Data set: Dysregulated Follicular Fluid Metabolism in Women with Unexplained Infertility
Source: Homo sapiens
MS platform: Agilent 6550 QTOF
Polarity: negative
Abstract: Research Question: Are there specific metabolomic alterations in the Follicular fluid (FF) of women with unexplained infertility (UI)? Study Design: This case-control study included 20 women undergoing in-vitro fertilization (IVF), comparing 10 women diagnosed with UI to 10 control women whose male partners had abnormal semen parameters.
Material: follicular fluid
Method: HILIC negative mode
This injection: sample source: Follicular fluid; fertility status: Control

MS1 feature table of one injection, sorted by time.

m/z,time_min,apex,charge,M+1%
949.0230,2.13,2.1e3,-,-
939.0188,2.13,2.1e3,-,-
857.0158,2.13,2.0e3,-,-
826.5491,2.19,3.6e4,1,45
854.5786,2.19,2.7e4,1,44
838.9298,2.19,2.4e4,-,-
848.5712,2.19,1.6e4,-,-
850.5527,2.19,1.1e4,-,-
856.5908,2.19,1.1e4,1,49
730.9451,2.19,9.3e3,-,-
810.5533,2.19,3.7e3,1,43
812.5669,2.19,3.3e3,-,-
838.5830,2.19,3.2e3,-,-
830.5769,2.26,4.1e4,-,-
828.5607,2.26,3.2e4,-,-
832.5840,2.26,8.3e3,-,-
776.5358,2.26,6.7e3,1,50
875.4827,2.26,2.7e3,-,-
879.5094,2.26,2.7e3,-,-
802.5489,2.32,7.5e4,1,42
804.5596,2.32,2.7e4,-,-
466.3004,2.41,2.6e3,-,-
473.2756,2.47,1.5e4,1,32
464.3087,2.47,2.8e3,-,-
602.2924,2.53,3.5e3,-,-
588.3210,2.53,3.0e3,-,-
558.3243,2.59,7.7e4,1,24
508.3332,2.59,3.8e4,1,27
347.2531,2.59,3.7e4,1,23
578.2931,2.59,1.5e4,1,29
568.3533,2.59,1.3e4,1,29
788.9322,2.59,1.2e4,1,17
528.2979,2.59,7.9e3,1,37
580.2991,2.59,7.4e3,1,32
443.2737,2.59,4.0e3,-,-
383.2298,2.59,3.9e3,-,-
680.9501,2.59,2.7e3,-,-
349.2648,2.59,2.5e3,-,-
514.2987,2.59,2.4e3,-,-
506.3169,2.69,1.5e4,1,28
271.2225,2.69,1.2e4,1,18
321.2371,2.69,1.1e4,1,23
325.2678,2.69,4.0e3,-,-
616.2789,2.69,3.9e3,1,36
153.0155,2.69,3.8e3,-,-
479.2729,2.69,3.1e3,-,-
556.3043,2.75,3.3e4,1,31
323.2533,2.75,1.5e4,1,25
293.2060,2.75,6.3e3,-,-
566.3368,2.75,5.1e3,1,37
653.2910,2.75,2.9e3,1,44
359.2279,2.75,2.4e3,-,-
554.2937,2.83,4.0e4,1,29
504.3017,2.83,2.4e4,1,29
395.1831,2.83,2.2e4,1,24
297.2378,2.83,9.9e3,1,18
299.2534,2.83,7.5e3,-,-
564.3219,2.83,7.2e3,1,34
255.2277,2.83,7.2e3,1,19
112.0487,2.83,3.0e3,-,-
295.2218,2.83,2.4e3,-,-
530.2950,2.88,2.3e5,1,22
480.3028,2.88,1.6e5,1,23
540.3227,2.88,4.1e4,1,25
890.5088,2.88,2.5e3,1,57
544.3122,2.88,2.1e3,-,-
367.1531,2.99,4.6e5,1,20
425.1097,2.99,1.4e4,1,22
588.2516,2.99,1.0e4,1,27
339.1935,2.99,1.0e4,1,20
491.3658,2.99,9.7e3,1,38
862.4797,2.99,7.5e3,1,52
351.1207,2.99,2.5e3,-,-
536.3941,2.99,2.3e3,-,-
325.1783,3.05,1.8e4,1,23
112.9824,3.05,1.1e4,-,-
311.1628,3.14,1.5e4,1,23
738.9360,3.14,8.8e3,-,-
864.4914,3.14,4.2e3,1,36
381.1308,3.14,2.7e3,-,-
466.3431,3.14,2.6e3,-,-
612.2505,3.14,2.5e3,-,-
630.9546,3.14,2.4e3,-,-
614.2543,3.14,2.4e3,1,42
369.1678,3.20,2.4e5,1,19
431.3093,3.20,2.0e4,1,30
126.9013,3.20,4.5e3,-,-
429.1223,3.20,3.2e3,1,30
613.2367,3.20,3.1e3,-,-
279.0334,3.30,2.8e4,1,10
243.0571,3.30,1.2e4,1,12
297.1474,3.30,6.1e3,1,19
467.2886,3.30,3.8e3,1,37
427.3133,3.30,2.7e3,-,-
111.0153,3.30,2.7e3,-,-
467.3663,3.36,1.5e4,1,28
437.3205,3.36,3.2e3,-,-
445.3251,3.46,5.5e4,1,29
489.3503,3.46,8.2e3,-,-
365.2592,3.46,4.1e3,-,-
429.2588,3.46,2.3e3,-,-
646.2097,3.46,2.1e3,-,-
541.4296,3.46,2.1e3,-,-
463.3350,3.53,8.6e3,1,33
429.2932,3.53,2.6e3,-,-
425.2975,3.53,2.1e3,-,-
397.1983,3.63,1.5e4,1,26
173.0415,3.63,4.6e3,-,-
416.1194,3.63,2.9e3,-,-
134.8619,3.63,2.7e3,-,-
391.2782,3.72,8.2e3,1,29
132.8642,3.72,2.8e3,-,-
165.0154,3.82,3.1e4,1,9
121.0261,3.82,2.8e4,1,8
345.0825,3.82,6.3e3,-,-
399.2118,3.82,4.7e3,1,26
529.2423,3.82,3.2e3,-,-
461.3195,3.82,2.6e3,-,-
509.3742,3.82,2.5e3,-,-
688.9394,3.90,6.8e3,-,-
896.5726,3.90,3.7e3,1,54
110.9725,3.90,2.2e3,-,-
248.9683,4.06,3.3e5,1,2
795.4866,4.06,3.0e3,1,46
845.6190,4.17,4.7e4,1,47
537.4072,4.17,1.8e4,1,34
905.5850,4.17,4.3e3,1,52
206.0804,4.17,2.7e3,-,-
903.5738,4.17,2.5e3,-,-
841.5826,4.17,2.4e3,-,-
847.6327,4.25,8.9e4,1,44
821.6145,4.25,3.0e4,1,41
857.6623,4.25,2.7e4,1,50
819.6022,4.25,2.4e4,1,46
855.6466,4.25,1.6e4,1,53
793.5836,4.25,9.7e3,-,-
829.6304,4.25,9.6e3,1,49
797.6404,4.25,9.0e3,1,43
383.1463,4.25,8.9e3,-,-
473.2747,4.25,8.7e3,1,29
835.6289,4.25,8.7e3,1,45
833.6194,4.25,8.0e3,1,46
795.6063,4.25,6.3e3,-,-
791.5679,4.25,5.2e3,-,-
921.5588,4.25,4.8e3,-,-
299.2527,4.25,4.3e3,-,-
923.5658,4.25,4.3e3,-,-
844.6014,4.25,4.1e3,-,-
769.6083,4.25,3.8e3,-,-
817.5821,4.25,3.2e3,1,55
853.6320,4.25,3.1e3,-,-
771.6219,4.25,2.9e3,1,52
385.1600,4.25,2.0e3,-,-
807.5981,4.25,2.0e3,-,-
737.5261,4.35,9.4e4,1,39
271.2222,4.35,3.5e4,-,-
765.5526,4.35,1.6e4,-,-
750.5330,4.35,1.4e4,1,59
735.5104,4.35,1.3e4,1,43
831.6434,4.35,1.3e4,1,46
775.5809,4.35,9.8e3,-,-
638.9437,4.35,8.8e3,-,-
811.4563,4.35,7.2e3,-,-
773.5657,4.35,6.1e3,-,-
774.5375,4.35,6.0e3,-,-
803.6098,4.35,5.7e3,-,-
776.5725,4.35,5.2e3,-,-
813.4548,4.35,5.1e3,-,-
715.5623,4.35,3.5e3,-,-
801.5989,4.35,3.1e3,-,-
713.5469,4.35,2.1e3,-,-
747.5548,4.43,9.3e4,1,39
687.5339,4.43,2.4e4,1,41
745.5386,4.43,1.1e4,1,48
722.5018,4.43,9.8e3,1,64
709.4940,4.43,6.8e3,1,34
719.5229,4.43,6.6e3,-,-
762.4998,4.43,4.9e3,-,-
726.5304,4.43,4.7e3,-,-
685.5185,4.43,4.2e3,-,-
108.8984,4.43,3.8e3,-,-
464.3063,4.43,3.2e3,-,-
110.8956,4.43,3.0e3,-,-
790.5273,4.43,2.8e3,-,-
142.0624,4.53,9.6e3,-,-
742.5279,4.53,6.8e3,1,47
602.2925,4.53,3.5e3,-,-
568.3536,4.61,1.5e5,1,25
558.3232,4.61,8.3e4,1,24
508.3327,4.61,7.8e4,1,24
566.3368,4.61,5.9e4,1,25
556.3033,4.61,3.6e4,1,26
506.3162,4.61,3.2e4,1,26
588.3211,4.61,3.0e4,1,29
528.2986,4.61,1.5e4,1,33
578.2924,4.61,1.5e4,1,30
590.3345,4.61,9.5e3,-,-
580.2984,4.61,7.7e3,-,-
612.3206,4.61,5.7e3,-,-
128.9561,4.61,4.7e3,-,-
